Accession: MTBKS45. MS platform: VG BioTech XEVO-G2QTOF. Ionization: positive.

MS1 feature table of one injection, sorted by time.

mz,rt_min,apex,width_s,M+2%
289.139,11.44,3.9e2,1,-
102.127,11.44,3.0e2,3,-
112.087,11.45,5.2e2,5,-
591.387,11.45,4.2e2,2,-
371.258,11.45,5.1e2,2,-
171.151,11.45,4.8e2,1,-
384.346,11.45,3.1e2,1,-
406.334,11.45,4.7e2,2,-
503.332,11.45,4.3e2,1,-
215.126,11.45,5.5e2,2,-
635.402,11.45,2.9e2,2,-
331.158,11.45,2.7e2,1,-
289.145,11.45,5.5e2,1,-
459.312,11.45,4.4e2,1,-
174.127,11.46,4.5e2,2,-
170.096,11.46,4.4e2,1,-
327.195,11.46,2.7e2,2,-
115.088,11.46,3.5e2,1,-
359.240,11.46,2.7e2,1,-
249.209,11.46,3.1e2,2,-
415.285,11.46,3.4e2,1,-
103.957,11.47,2.7e2,1,-
649.123,11.47,4.7e2,1,-
459.304,11.47,4.0e2,1,-
236.165,11.47,2.9e2,1,-
288.161,11.47,2.6e2,1,-
217.103,11.48,3.8e2,1,-
139.913,11.48,3.4e2,1,-
429.239,11.48,6.3e2,3,12
273.163,11.48,5.9e2,1,-
215.125,11.48,4.9e2,2,-
187.126,11.48,2.9e2,3,-
338.341,11.48,6.5e2,3,-
229.138,11.48,3.7e2,1,-
104.107,11.49,4.8e2,2,-
170.095,11.49,3.2e2,2,-
112.086,11.49,4.9e2,2,-
231.100,11.49,4.2e2,4,-
679.438,11.49,2.7e2,2,-
171.148,11.49,3.8e2,5,-
547.356,11.49,3.0e2,3,-
273.113,11.49,3.3e2,1,-
371.260,11.49,3.3e2,1,-
217.108,11.50,3.2e2,0,-
591.380,11.50,3.2e2,1,-
289.140,11.50,5.1e2,4,-
215.123,11.50,3.4e2,1,-
229.142,11.50,4.4e2,1,-
217.104,11.51,3.6e2,1,-
503.336,11.51,3.4e2,1,-
115.087,11.51,2.9e2,0,-
234.019,11.51,4.0e2,2,-
206.885,11.51,2.9e2,1,-
459.311,11.51,3.2e2,1,-
354.289,11.51,3.1e2,2,-
122.925,11.51,3.0e2,1,-
158.095,11.52,3.2e2,3,-
338.345,11.52,5.5e2,1,-
170.099,11.52,2.8e2,1,-
249.206,11.52,3.7e2,2,-
459.307,11.53,3.8e2,2,-
610.308,11.53,6.0e2,1,-
656.278,11.53,4.7e2,2,-
621.273,11.53,3.9e2,1,-
648.249,11.53,4.1e2,1,-
693.220,11.53,3.3e2,2,-
689.235,11.53,2.7e2,2,-
652.274,11.53,5.6e2,2,-
623.284,11.53,6.5e2,1,-
229.139,11.53,3.5e2,2,-
622.276,11.54,6.2e2,2,-
274.138,11.54,3.8e2,1,-
671.275,11.54,3.0e2,1,-
659.225,11.54,2.7e2,1,-
547.361,11.54,2.8e2,1,-
174.127,11.54,5.0e2,3,-
338.341,11.54,3.9e2,2,-
693.245,11.54,2.7e2,2,-
354.283,11.55,3.5e2,1,-
170.096,11.55,3.3e2,1,-
621.266,11.55,3.0e2,1,-
146.980,11.56,4.7e2,2,-
231.104,11.56,4.8e2,1,-
234.023,11.56,3.4e2,1,-
158.097,11.56,3.2e2,1,-
217.105,11.56,3.6e2,2,-
647.262,11.56,3.7e2,1,-
547.353,11.56,3.2e2,1,-
234.021,11.57,5.4e2,2,-
104.108,11.57,4.0e2,3,-
171.152,11.57,3.9e2,1,-
422.301,11.57,4.2e2,3,-
415.281,11.57,2.6e2,1,-
606.277,11.58,3.7e2,1,-
199.178,11.58,2.6e2,1,-
609.286,11.58,3.6e2,1,-
371.262,11.58,2.6e2,1,-
251.184,11.58,3.2e2,1,-
102.126,11.58,2.7e2,1,-
174.130,11.58,5.0e2,1,-
158.095,11.58,3.0e2,1,-
647.242,11.58,2.8e2,1,-
233.078,11.58,5.6e2,4,-
289.141,11.58,4.8e2,1,-
234.019,11.58,3.4e2,1,-
139.915,11.59,3.1e2,1,-
338.345,11.59,3.1e2,1,-
422.309,11.59,2.8e2,1,-
310.311,11.59,5.0e2,2,-
104.106,11.59,4.8e2,1,-
503.338,11.59,3.2e2,1,-
606.287,11.59,3.1e2,1,-
433.226,11.60,2.9e2,1,-
459.308,11.60,3.1e2,4,-
217.106,11.60,3.7e2,1,-
234.025,11.60,3.2e2,1,-
234.017,11.61,3.0e2,1,-
231.102,11.61,4.3e2,1,-
279.096,11.61,6.1e2,1,-
433.219,11.61,3.6e2,0,-
215.126,11.61,5.4e2,7,-
449.198,11.61,4.2e2,1,-
122.923,11.61,3.7e2,2,-
171.150,11.62,5.0e2,1,-
207.160,11.62,2.9e2,1,-
233.081,11.62,4.5e2,1,-
609.297,11.62,2.8e2,1,-
234.021,11.62,5.6e2,1,-
279.100,11.62,5.5e2,1,-
415.281,11.62,2.7e2,1,-
608.288,11.63,6.2e2,0,-
158.094,11.63,3.1e2,1,-
174.128,11.63,6.0e2,9,-
449.198,11.63,2.7e2,1,-
229.141,11.64,5.3e2,4,-
217.105,11.64,4.4e2,3,-
231.099,11.64,4.1e2,4,-
608.294,11.64,3.5e2,2,-
249.206,11.64,4.5e2,3,-
170.097,11.65,6.1e2,3,-
233.080,11.65,5.3e2,3,-
102.128,11.66,3.7e2,3,-
122.926,11.66,3.1e2,5,-
368.299,11.66,3.0e2,2,-
231.101,11.66,5.6e2,1,-
182.190,11.66,4.9e2,3,-
271.976,11.66,4.1e2,1,-
430.250,11.67,6.1e2,1,-
139.913,11.67,3.6e2,1,-
139.917,11.67,3.3e2,1,-
196.065,11.68,3.2e2,1,-
819.524,11.68,4.2e2,0,-
415.283,11.68,2.8e2,2,-
271.973,11.68,2.7e2,1,-
547.357,11.68,2.6e2,1,-
249.203,11.68,3.3e2,1,-
607.283,11.68,3.1e2,1,-
459.314,11.69,2.8e2,1,-
422.326,11.69,5.5e2,1,-
393.287,11.69,3.8e2,1,-
415.277,11.69,4.0e2,1,-
432.236,11.70,4.3e2,1,-
273.164,11.70,6.2e2,2,-
422.312,11.70,3.6e2,1,-
196.063,11.70,3.2e2,2,-
804.542,11.70,3.1e2,2,-
170.101,11.70,3.0e2,1,-
821.512,11.70,2.9e2,1,-
804.552,11.70,3.0e2,1,-
289.142,11.70,5.2e2,7,-
354.287,11.71,2.7e2,2,-
279.095,11.71,6.5e2,1,-
432.243,11.71,3.2e2,1,-
234.020,11.71,6.2e2,1,-
422.323,11.71,4.6e2,1,-
217.103,11.71,3.7e2,1,-
231.100,11.71,3.5e2,3,-
459.306,11.71,2.6e2,0,-
182.190,11.71,6.2e2,2,-
249.205,11.71,4.0e2,2,-
171.147,11.71,3.0e2,1,-
146.984,11.72,3.0e2,1,-
289.139,11.72,3.8e2,1,-
271.190,11.72,5.9e2,2,-
122.924,11.72,3.8e2,1,-
394.305,11.72,5.2e2,1,-
985.648,11.72,3.5e2,1,-
372.325,11.73,4.1e2,1,-
411.270,11.73,4.0e2,1,-
231.106,11.73,3.0e2,1,-
167.036,11.73,3.6e2,1,-
368.301,11.73,3.5e2,3,-
783.572,11.73,3.1e2,1,-
147.065,11.73,2.6e2,2,-
158.099,11.73,3.5e2,1,-
607.299,11.73,3.4e2,1,-
129.057,11.73,2.8e2,2,-
372.321,11.74,4.3e2,1,-
289.145,11.74,4.5e2,1,-
783.588,11.74,3.4e2,0,-
411.277,11.74,6.2e2,1,-
414.269,11.74,3.2e2,2,-
167.035,11.74,2.8e2,1,-
251.186,11.74,2.6e2,1,-
415.274,11.74,2.9e2,1,-
897.595,11.75,5.3e2,2,-
459.306,11.75,2.7e2,1,-
431.237,11.75,5.8e2,1,-
104.108,11.75,3.5e2,1,-
338.342,11.75,3.4e2,1,-
607.288,11.75,2.9e2,1,-
171.150,11.76,5.3e2,2,-
271.977,11.76,5.0e2,1,-
289.140,11.76,4.6e2,1,-
394.307,11.76,2.7e2,1,-
146.984,11.76,2.6e2,1,-
415.285,11.76,3.2e2,1,-
130.159,11.76,3.0e2,1,-
503.337,11.76,2.7e2,1,-
139.914,11.76,3.4e2,2,-
207.158,11.76,3.0e2,2,-
229.141,11.77,5.0e2,2,-
368.302,11.77,4.1e2,1,-
810.559,11.77,2.9e2,1,-
431.229,11.77,2.8e2,1,-
411.272,11.77,3.3e2,1,-
317.133,11.77,3.1e2,0,-
338.343,11.77,2.9e2,1,-
289.145,11.77,5.2e2,2,-
196.064,11.77,3.7e2,1,-
171.148,11.78,4.5e2,1,-
368.305,11.78,3.5e2,2,-
102.127,11.79,2.6e2,2,-
215.127,11.79,6.6e2,2,-
415.279,11.79,2.7e2,1,-
170.097,11.79,5.3e2,5,-
723.146,11.80,2.9e2,1,-
238.204,11.80,2.8e2,1,-
722.494,11.80,3.2e2,2,-
231.101,11.80,4.3e2,1,-
809.539,11.80,2.8e2,1,-
700.559,11.80,3.6e2,1,-
196.068,11.80,4.9e2,1,-
656.535,11.80,3.0e2,1,-
410.276,11.81,3.8e2,1,-
338.342,11.81,3.0e2,1,-
104.107,11.81,3.7e2,4,-
289.146,11.81,3.3e2,1,-
678.458,11.81,3.1e2,1,-
187.125,11.81,2.8e2,1,-
112.088,11.81,5.0e2,2,-
279.090,11.81,4.5e2,1,-
182.196,11.81,2.9e2,1,-
612.502,11.82,2.8e2,1,-
289.141,11.82,4.5e2,2,-
233.076,11.82,3.8e2,1,-
656.535,11.82,3.8e2,1,-
371.321,11.82,3.4e2,1,-
139.915,11.82,3.3e2,2,-
187.128,11.82,3.3e2,1,-
217.105,11.83,5.2e2,3,-
633.433,11.83,5.2e2,2,-
589.404,11.83,3.8e2,1,-
338.345,11.83,2.7e2,1,-
589.410,11.83,4.8e2,2,-
234.023,11.83,4.7e2,2,-
635.416,11.83,3.4e2,1,-
196.060,11.84,3.6e2,1,-
174.131,11.84,3.4e2,1,-
249.208,11.84,4.9e2,2,-
229.141,11.84,5.3e2,1,-
289.146,11.84,5.2e2,2,-
635.415,11.85,2.9e2,1,-
288.164,11.85,2.8e2,1,-
174.128,11.85,5.2e2,1,-
196.064,11.85,4.7e2,4,-
234.020,11.86,6.0e2,3,-
338.340,11.86,3.1e2,1,-
271.975,11.86,3.0e2,2,-
170.095,11.86,3.6e2,0,-
422.309,11.86,2.8e2,1,-
359.240,11.87,3.9e2,0,-
146.981,11.88,5.5e2,6,-
233.079,11.88,4.7e2,3,-
102.128,11.88,4.5e2,1,-
215.125,11.88,6.2e2,3,-
158.097,11.88,3.3e2,4,-
170.095,11.88,4.6e2,2,-
217.107,11.88,4.6e2,1,-
182.191,11.89,4.4e2,4,-
217.101,11.89,3.5e2,2,-
257.134,11.89,3.1e2,1,-
231.098,11.89,2.9e2,1,-
429.238,11.89,6.0e2,3,-
280.250,11.89,2.9e2,2,-
173.079,11.89,2.7e2,1,-
217.106,11.90,3.6e2,1,-
182.188,11.90,3.2e2,1,-
368.306,11.91,3.7e2,1,-
354.282,11.91,2.8e2,2,-
245.115,11.91,6.3e2,3,-
139.915,11.91,3.6e2,1,-
170.099,11.91,3.6e2,1,-
233.078,11.91,4.3e2,1,-
635.411,11.91,2.6e2,1,-
174.127,11.92,4.9e2,3,-
289.141,11.92,4.3e2,2,-
158.096,11.92,3.2e2,2,-
457.273,11.92,5.0e2,2,-
233.075,11.92,2.7e2,1,-
234.019,11.92,6.1e2,3,-
187.126,11.92,3.3e2,1,-
368.300,11.92,3.6e2,1,-
112.085,11.92,3.3e2,1,-
130.161,11.93,2.9e2,2,-
229.140,11.93,6.2e2,1,-
139.915,11.93,3.2e2,1,-
146.980,11.93,5.4e2,5,-
215.129,11.93,5.4e2,1,-
217.104,11.93,5.5e2,2,-
207.161,11.93,3.6e2,1,-
231.099,11.93,3.2e2,1,-
233.080,11.94,4.2e2,1,-
245.118,11.94,5.1e2,1,-
430.242,11.94,2.8e2,1,-
146.985,11.94,2.7e2,0,-
503.328,11.94,3.4e2,1,-
429.245,11.94,4.3e2,1,-
415.280,11.95,3.2e2,2,-
375.210,11.95,5.0e2,1,-
229.148,11.95,2.7e2,1,-
232.014,11.95,3.0e2,1,-
233.082,11.95,4.9e2,1,-
130.159,11.95,3.3e2,1,-
215.123,11.95,3.1e2,1,-
354.284,11.95,3.1e2,2,-
173.082,11.95,2.9e2,1,-
271.977,11.95,3.6e2,2,-
338.341,11.96,2.6e2,1,-
170.096,11.96,4.2e2,2,-
158.095,11.96,3.2e2,1,-
635.415,11.96,2.9e2,2,-
249.209,11.96,3.5e2,1,-
112.085,11.96,3.1e2,1,-
391.276,11.96,2.8e2,1,-
231.104,11.97,3.7e2,1,-
130.159,11.97,3.2e2,1,-
273.170,11.97,5.9e2,1,-
112.088,11.97,5.5e2,0,-
429.240,11.97,4.6e2,2,-
182.189,11.97,5.8e2,1,-
171.149,11.97,4.3e2,2,-
173.079,11.98,3.3e2,1,-
419.315,11.98,6.1e2,1,-
249.206,11.98,3.8e2,1,-
115.087,11.98,2.9e2,2,-
217.107,11.98,5.2e2,1,-
229.146,11.98,2.8e2,1,-
102.128,11.98,2.6e2,1,-
215.127,11.99,6.3e2,4,-
149.021,11.99,2.7e2,1,-
207.159,11.99,4.3e2,1,-
420.319,11.99,2.9e2,1,-
231.099,11.99,5.1e2,1,-
174.128,11.99,4.2e2,4,-
271.973,11.99,3.2e2,1,-
422.304,11.99,2.8e2,1,-
354.290,12.00,3.1e2,2,-
375.213,12.00,6.4e2,3,-
419.306,12.00,4.1e2,1,-
130.158,12.00,3.0e2,2,-
368.303,12.00,3.4e2,1,-
338.343,12.00,2.8e2,1,-
458.269,12.00,3.5e2,1,-
217.104,12.00,5.1e2,3,-
104.107,12.01,4.0e2,1,-
272.192,12.01,3.3e2,0,-
419.321,12.01,2.8e2,1,-
196.063,12.01,4.6e2,1,-
459.305,12.01,2.6e2,3,-
171.147,12.01,3.8e2,1,-
139.915,12.02,3.4e2,1,-
146.983,12.02,4.6e2,1,-
174.128,12.02,4.9e2,5,-
102.127,12.03,4.1e2,1,-
354.283,12.03,3.1e2,2,-
419.320,12.03,5.4e2,1,-
158.094,12.03,3.4e2,1,-
149.022,12.04,2.8e2,1,-
391.278,12.04,3.0e2,1,-
245.113,12.05,5.5e2,2,-
139.918,12.05,2.6e2,1,-
234.020,12.05,6.5e2,1,-
182.195,12.05,3.3e2,1,-
115.086,12.05,2.7e2,1,-
228.196,12.05,3.8e2,1,-
266.154,12.06,4.4e2,2,-
422.310,12.06,2.9e2,2,-
266.149,12.06,4.8e2,2,-
139.915,12.06,3.4e2,2,-
